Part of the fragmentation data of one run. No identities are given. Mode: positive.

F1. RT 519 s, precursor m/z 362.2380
90.974 17, 152.106 7, 158.960 26, 158.991 2, 220.191 11, 226.951 42, 227.054 4, 240.046 6, 251.086 5, 362.239 100

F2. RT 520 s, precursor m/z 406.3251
85.036 12, 200.226 6, 239.174 13, 241.903 11, 341.225 13, 360.326 58, 361.321 15, 362.332 10, 363.291 9, 365.281 5, 367.254 5, 368.205 11, 372.886 7, 386.365 13, 402.083 6, 403.058 6, 404.325 11, 406.327 100

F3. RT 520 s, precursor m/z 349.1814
97.066 7, 109.100 26, 111.115 8, 135.078 6, 171.106 9, 186.018 5, 224.786 5, 238.218 8, 302.149 4, 304.279 9, 305.264 7, 321.326 4, 333.127 5, 333.316 6, 345.751 6, 347.177 4, 347.283 12, 349.183 100

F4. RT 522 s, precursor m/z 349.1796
125.128 8, 196.169 11, 220.005 3, 238.218 8, 293.283 8, 306.235 8, 321.316 5, 324.133 6, 334.323 7, 347.152 6, 347.291 10, 349.183 100

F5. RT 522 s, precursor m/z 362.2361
90.975 81, 91.050 10, 158.962 44, 226.952 100, 226.981 14, 262.774 18, 294.945 10, 305.160 24, 308.094 32, 317.212 17, 337.098 19, 344.232 15, 352.258 7, 356.225 27, 359.172 12, 359.968 8, 360.322 48

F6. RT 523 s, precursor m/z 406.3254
100.075 17, 229.191 17, 301.192 8, 319.299 11, 341.254 5, 342.811 3, 343.055 12, 360.320 59, 361.317 11, 363.196 9, 363.389 9, 364.821 5, 404.321 14, 404.357 8, 406.328 100

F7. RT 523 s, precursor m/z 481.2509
90.976 13, 151.146 17, 172.008 12, 189.014 15, 194.086 11, 211.171 12, 235.165 11, 250.257 14, 263.193 13, 263.251 13, 301.057 11, 301.140 14, 411.222 12, 413.266 100, 414.271 18, 437.335 13, 478.318 12, 479.352 14

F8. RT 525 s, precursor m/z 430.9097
90.973 88, 90.999 43, 158.965 80, 194.994 49, 226.948 100, 227.960 32, 228.953 35, 249.156 43, 311.277 40, 327.203 44, 333.239 45, 362.930 45, 363.928 40, 391.300 41, 393.295 38, 415.263 88, 429.217 34, 429.302 45

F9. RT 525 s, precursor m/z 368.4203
105.068 5, 107.087 4, 135.123 7, 167.137 5, 193.004 5, 216.931 6, 233.213 4, 241.192 4, 247.250 5, 257.175 4, 259.241 6, 298.972 5, 301.216 5, 350.345 6, 366.150 4, 366.234 5, 366.283 5, 368.424 100

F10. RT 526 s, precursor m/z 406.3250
113.132 12, 131.082 12, 226.949 10, 227.015 10, 337.110 9, 346.318 7, 358.271 15, 359.259 7, 360.325 28, 361.335 11, 362.313 10, 404.314 9, 406.328 100

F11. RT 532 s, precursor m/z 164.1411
108.994 8, 115.048 2, 119.070 7, 122.053 5, 135.100 11, 164.143 100

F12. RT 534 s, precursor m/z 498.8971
90.973 11, 158.965 46, 166.093 12, 226.950 100, 226.988 16, 231.090 14, 294.935 21, 360.304 11, 361.336 14, 363.929 12, 393.301 12, 400.270 12, 429.286 20, 430.302 15, 430.911 18, 455.332 13, 464.341 11, 497.368 33

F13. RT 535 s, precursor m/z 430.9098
90.972 33, 90.989 12, 157.092 17, 158.962 51, 226.950 100, 249.156 10, 293.923 9, 294.938 11, 295.078 10, 319.292 10, 338.330 14, 362.924 15, 393.304 11, 411.385 13, 415.243 10, 429.154 14, 429.322 13, 429.377 21

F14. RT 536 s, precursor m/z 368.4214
83.083 8, 90.976 9, 119.080 9, 149.134 11, 159.122 9, 187.146 9, 191.106 8, 299.202 7, 301.222 8, 302.242 9, 307.120 9, 325.326 6, 332.335 8, 366.133 8, 366.377 11, 368.424 100

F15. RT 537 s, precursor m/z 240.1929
90.978 16, 97.101 14, 111.111 17, 152.104 14, 158.961 11, 161.091 9, 181.162 15, 182.164 12, 185.136 14, 197.965 12, 198.108 11, 240.196 100

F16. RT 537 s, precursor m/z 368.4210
123.112 8, 158.964 7, 184.887 8, 268.264 7, 280.820 3, 303.146 10, 324.326 6, 329.229 9, 346.202 12, 366.344 9, 368.425 100

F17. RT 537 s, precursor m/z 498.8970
90.978 14, 158.962 63, 184.890 14, 215.135 14, 226.950 100, 255.243 17, 360.334 22, 362.922 19, 385.785 15, 388.844 16, 429.294 16, 430.909 24, 433.304 14, 464.357 14, 465.322 16, 476.408 13, 478.274 15, 497.376 26

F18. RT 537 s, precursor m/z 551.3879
142.936 13, 150.119 6, 239.117 7, 329.312 9, 385.469 7, 413.250 6, 415.280 10, 485.364 7, 511.285 11, 512.277 6, 517.360 6, 527.354 6, 534.489 7, 537.101 7, 545.812 6, 549.279 6, 549.879 6, 551.389 100

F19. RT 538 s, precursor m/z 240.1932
80.946 4, 93.078 17, 97.099 20, 98.094 9, 106.949 9, 114.091 11, 121.098 13, 123.117 17, 158.961 16, 164.149 17, 181.160 27, 222.174 15, 224.145 16, 240.195 100

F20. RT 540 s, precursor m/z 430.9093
90.975 6, 93.069 5, 123.114 5, 147.114 4, 149.095 4, 151.151 4, 158.963 5, 161.098 5, 175.108 17, 185.130 6, 226.949 20, 285.220 5, 313.318 5, 393.345 9, 411.355 7, 411.365 10, 412.367 8, 429.371 100

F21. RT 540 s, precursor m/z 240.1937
90.978 11, 95.088 14, 107.089 7, 125.096 12, 129.985 10, 152.109 9, 163.144 8, 181.167 8, 222.184 18, 240.196 100

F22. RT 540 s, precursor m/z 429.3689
90.974 7, 109.102 4, 119.098 5, 131.065 4, 158.961 8, 183.116 6, 199.143 4, 211.143 6, 221.223 6, 226.950 30, 233.225 4, 239.184 6, 271.211 7, 331.295 4, 393.348 4, 411.359 8, 427.357 8, 429.372 100

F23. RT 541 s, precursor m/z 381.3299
107.962 12, 158.964 3, 167.974 6, 181.153 5, 184.885 6, 190.900 4, 200.869 3, 232.008 4, 240.237 6, 243.952 8, 315.184 4, 338.339 9, 339.166 5, 363.363 4, 378.972 3, 379.178 4, 379.383 6, 381.333 100

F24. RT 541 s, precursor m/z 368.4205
105.068 11, 105.084 3, 129.933 7, 159.117 10, 177.157 7, 184.874 1, 215.176 6, 247.244 10, 252.871 12, 268.832 2, 289.136 7, 321.872 8, 323.384 9, 339.188 9, 356.954 6, 366.136 7, 366.862 5, 368.424 100

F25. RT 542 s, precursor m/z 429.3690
90.973 8, 93.065 8, 135.120 8, 137.133 7, 158.962 21, 159.117 13, 190.125 8, 197.129 13, 217.154 7, 226.950 25, 295.932 7, 353.326 8, 370.308 7, 386.321 7, 412.368 12, 412.425 8, 427.334 12, 429.371 100

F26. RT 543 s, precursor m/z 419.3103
85.099 48, 127.148 100, 149.020 88, 150.020 23, 150.120 24, 151.127 38, 158.984 23, 167.036 26, 226.948 29, 267.150 23, 275.164 32, 293.178 25, 303.240 22, 332.807 24, 354.101 28, 384.200 22, 417.250 23, 419.308 23

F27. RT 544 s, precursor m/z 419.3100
85.100 85, 85.121 53, 86.115 44, 127.148 100, 127.167 52, 128.149 40, 149.022 99, 150.018 43, 158.962 79, 161.092 45, 216.920 62, 226.952 52, 276.168 42, 277.175 49, 351.187 46, 372.349 52, 376.308 54, 417.329 50

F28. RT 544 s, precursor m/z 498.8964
90.975 34, 122.099 15, 123.161 15, 126.099 18, 158.961 44, 226.950 100, 237.289 14, 260.132 12, 362.916 14, 362.992 12, 363.163 13, 363.926 14, 423.350 13, 431.286 15, 441.291 16, 461.340 12, 496.321 15, 497.381 27

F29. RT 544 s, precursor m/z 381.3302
111.114 54, 196.172 52, 243.941 68, 282.284 44, 311.250 37, 318.241 45, 323.303 53, 331.274 42, 338.339 48, 339.163 54, 340.362 100, 373.964 27, 377.877 24, 379.317 48, 379.368 63

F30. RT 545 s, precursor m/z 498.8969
90.975 12, 158.965 29, 188.125 12, 216.932 12, 217.079 12, 226.952 100, 293.202 10, 294.938 19, 318.876 14, 362.926 27, 365.172 14, 388.862 16, 430.919 11, 441.291 12, 441.326 11, 496.408 14, 497.308 11, 497.366 26

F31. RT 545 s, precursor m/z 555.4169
86.100 12, 107.087 8, 128.015 8, 138.909 8, 147.109 10, 150.130 9, 227.195 15, 273.184 8, 420.883 11, 441.288 11, 484.148 8, 490.400 8, 512.292 11, 539.468 10, 549.396 8, 551.862 8, 553.393 8, 555.423 100

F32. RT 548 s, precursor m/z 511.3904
129.985 4, 142.942 6, 144.941 4, 185.001 5, 200.948 3, 216.919 4, 262.863 4, 301.222 3, 315.153 4, 401.655 3, 441.293 23, 442.292 10, 443.305 4, 466.353 4, 477.099 3, 509.303 4, 509.354 6, 511.395 100

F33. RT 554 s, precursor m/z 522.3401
184.074 7, 209.118 6, 226.955 7, 226.982 9, 236.149 6, 265.131 7, 265.958 6, 351.276 7, 352.897 5, 455.304 6, 456.321 10, 457.330 9, 477.370 7, 481.051 5, 519.359 5, 519.409 14, 520.386 5, 522.346 100

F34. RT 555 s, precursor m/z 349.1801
97.103 4, 100.113 5, 137.136 7, 213.015 2, 230.069 6, 268.261 3, 277.250 6, 306.162 3, 315.290 6, 315.318 5, 319.292 4, 333.312 5, 347.048 3, 349.183 100

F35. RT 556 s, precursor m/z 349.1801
111.130 4, 145.955 6, 196.172 6, 223.199 6, 225.202 5, 226.215 7, 233.219 6, 234.220 4, 238.209 6, 242.027 2, 254.247 5, 303.299 3, 304.262 9, 305.271 3, 322.326 5, 341.167 1, 347.159 4, 349.185 100

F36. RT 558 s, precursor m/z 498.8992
90.977 62, 91.983 13, 158.964 66, 159.975 15, 183.915 15, 226.953 100, 227.952 14, 294.943 18, 362.934 25, 430.896 13, 431.332 13, 445.395 16, 455.317 24, 456.322 33, 456.425 16, 457.329 18, 461.468 15, 497.377 56

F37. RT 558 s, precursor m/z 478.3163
210.054 13, 216.921 15, 409.159 7, 418.328 8, 420.048 13, 433.765 12, 435.055 13, 438.287 9, 441.307 8, 442.267 11, 461.362 7, 469.554 12, 475.334 24, 475.361 11, 476.145 16, 476.330 29, 476.762 9, 478.319 100

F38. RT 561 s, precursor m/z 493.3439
90.977 28, 109.101 28, 226.947 34, 315.161 24, 320.864 29, 323.154 27, 359.136 25, 387.240 29, 427.152 28, 434.895 28, 447.945 26, 452.365 36, 455.318 100, 456.298 58, 456.305 46, 456.813 72, 457.320 36, 491.368 31

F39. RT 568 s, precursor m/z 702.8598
135.118 14, 150.130 14, 226.838 17, 226.950 100, 362.918 25, 365.152 16, 430.912 53, 431.943 14, 566.889 40, 617.920 14, 665.953 17, 666.209 15, 683.772 14, 699.473 15, 699.511 21, 699.585 50, 699.975 16, 700.568 41

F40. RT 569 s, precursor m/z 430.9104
90.976 7, 150.125 10, 158.963 24, 219.241 9, 226.951 100, 227.069 7, 232.903 9, 237.233 8, 243.072 8, 294.934 14, 295.181 8, 296.095 10, 311.292 8, 362.927 20, 365.122 8, 392.287 9, 394.355 7, 429.319 9

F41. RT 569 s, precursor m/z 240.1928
105.070 78, 111.078 78, 125.126 33, 154.136 100, 156.903 66, 181.154 63, 195.100 75, 222.180 27, 235.975 9

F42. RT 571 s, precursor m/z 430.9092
90.977 26, 158.962 99, 163.146 18, 172.983 14, 175.223 15, 182.887 16, 226.951 100, 227.014 23, 227.948 41, 294.936 30, 311.292 14, 315.154 26, 362.926 19, 363.954 14, 364.155 17, 386.352 23, 428.294 20, 429.322 14

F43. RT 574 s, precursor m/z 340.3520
88.074 21, 95.082 31, 135.113 24, 143.122 34, 158.962 21, 200.237 6, 270.980 16, 273.134 8, 283.311 24, 305.306 21, 321.305 22, 323.249 14, 338.119 15, 338.342 21, 340.352 100

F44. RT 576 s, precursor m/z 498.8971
90.976 19, 110.104 15, 158.964 53, 200.882 24, 226.951 100, 238.257 22, 252.876 18, 268.117 14, 270.242 15, 295.974 17, 362.920 15, 365.003 16, 379.905 15, 393.208 17, 430.916 17, 457.306 16, 495.558 22, 497.357 18

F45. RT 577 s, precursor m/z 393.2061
129.983 11, 226.956 19, 227.957 10, 256.960 7, 346.787 14, 391.194 15, 393.208 100

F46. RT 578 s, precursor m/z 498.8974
90.974 22, 90.988 12, 158.965 40, 159.962 10, 162.941 11, 226.951 100, 227.952 14, 228.963 10, 242.210 11, 360.052 10, 362.928 27, 362.973 12, 368.889 12, 430.912 22, 459.128 10, 478.440 9, 496.415 10, 497.227 10

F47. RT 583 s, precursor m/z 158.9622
90.976 100, 90.998 7, 91.045 4, 91.121 7, 91.981 8, 135.980 9

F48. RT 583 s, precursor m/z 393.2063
90.976 3, 218.911 11, 226.948 11, 228.018 4, 255.944 11, 305.299 15, 325.209 8, 366.165 8, 369.122 11, 369.199 8, 391.204 5, 393.208 100

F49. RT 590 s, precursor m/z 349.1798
90.976 8, 91.050 6, 97.095 5, 121.098 5, 164.155 5, 167.999 4, 169.046 6, 170.158 9, 207.205 5, 215.968 4, 231.057 5, 289.150 5, 303.108 5, 303.295 5, 321.319 4, 322.315 6, 333.222 6, 349.181 100

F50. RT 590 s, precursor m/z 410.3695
90.978 30, 109.100 28, 128.109 26, 136.121 27, 149.134 28, 151.106 23, 161.127 41, 212.194 27, 226.212 27, 235.245 25, 244.965 23, 333.320 47, 338.344 54, 348.328 43, 350.342 24, 376.324 66, 393.352 34, 410.371 100

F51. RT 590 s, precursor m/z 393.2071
90.974 21, 328.245 17, 333.291 12, 348.324 16, 354.191 11, 391.192 17, 393.207 100

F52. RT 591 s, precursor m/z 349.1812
97.101 8, 127.117 4, 142.119 4, 151.151 4, 161.132 5, 164.142 5, 170.155 5, 203.183 3, 226.970 5, 238.209 4, 247.253 4, 264.082 4, 304.260 3, 310.204 3, 321.314 4, 322.305 5, 347.170 3, 349.185 100

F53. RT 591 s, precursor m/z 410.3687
135.120 39, 150.127 30, 179.182 33, 196.177 42, 216.920 47, 226.946 55, 261.228 43, 280.211 36, 333.308 100, 338.344 68, 339.355 70, 348.333 52, 350.343 55, 376.321 59, 377.319 46, 393.352 86, 407.875 32, 408.331 31

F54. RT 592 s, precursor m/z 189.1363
81.995 1, 121.971 7, 147.928 13, 149.119 44, 167.943 9, 173.122 9, 189.138 100

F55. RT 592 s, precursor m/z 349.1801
95.083 100, 99.074 35, 109.102 76, 135.116 68, 164.145 51, 215.030 53, 224.211 65, 232.057 37, 247.247 35, 303.292 48, 308.119 37, 321.320 39, 330.177 49, 331.288 48, 333.316 56, 347.144 60, 347.174 61, 347.204 53

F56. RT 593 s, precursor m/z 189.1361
134.093 25, 135.102 23, 147.926 21, 149.120 37, 149.931 16, 172.111 17, 189.137 100

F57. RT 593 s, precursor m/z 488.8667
90.972 22, 148.932 18, 158.962 40, 162.943 19, 200.942 20, 216.920 41, 217.081 28, 218.914 38, 226.949 100, 230.934 21, 291.867 19, 362.905 19, 415.248 18, 420.892 26, 430.926 19, 455.345 19, 486.497 20, 487.364 31

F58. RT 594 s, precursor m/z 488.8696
126.089 17, 134.997 11, 158.962 29, 184.887 15, 216.922 39, 218.922 12, 226.951 100, 227.952 28, 230.930 17, 232.921 16, 284.907 15, 286.903 13, 337.942 11, 352.909 16, 355.878 12, 419.341 13, 434.884 14, 450.439 15

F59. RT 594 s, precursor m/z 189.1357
136.114 12, 149.117 18, 150.120 18, 174.124 19, 189.140 100

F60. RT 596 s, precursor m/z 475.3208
158.962 9, 200.956 8, 226.956 16, 242.932 7, 269.946 5, 336.912 6, 338.933 9, 401.266 5, 402.267 7, 406.342 9, 406.943 8, 407.308 5, 457.321 5, 472.347 6, 473.319 8, 473.355 7, 473.668 6, 475.325 100

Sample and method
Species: Homo sapiens
Acquired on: maXis
Time: 4 months after first collection (Time2)
Method: maXis Impact, ESI positive
Material: hand skin swab
Extract: ethanol-water (1:1)
Title: Trace detection 10 volunteers 4 months later Time2
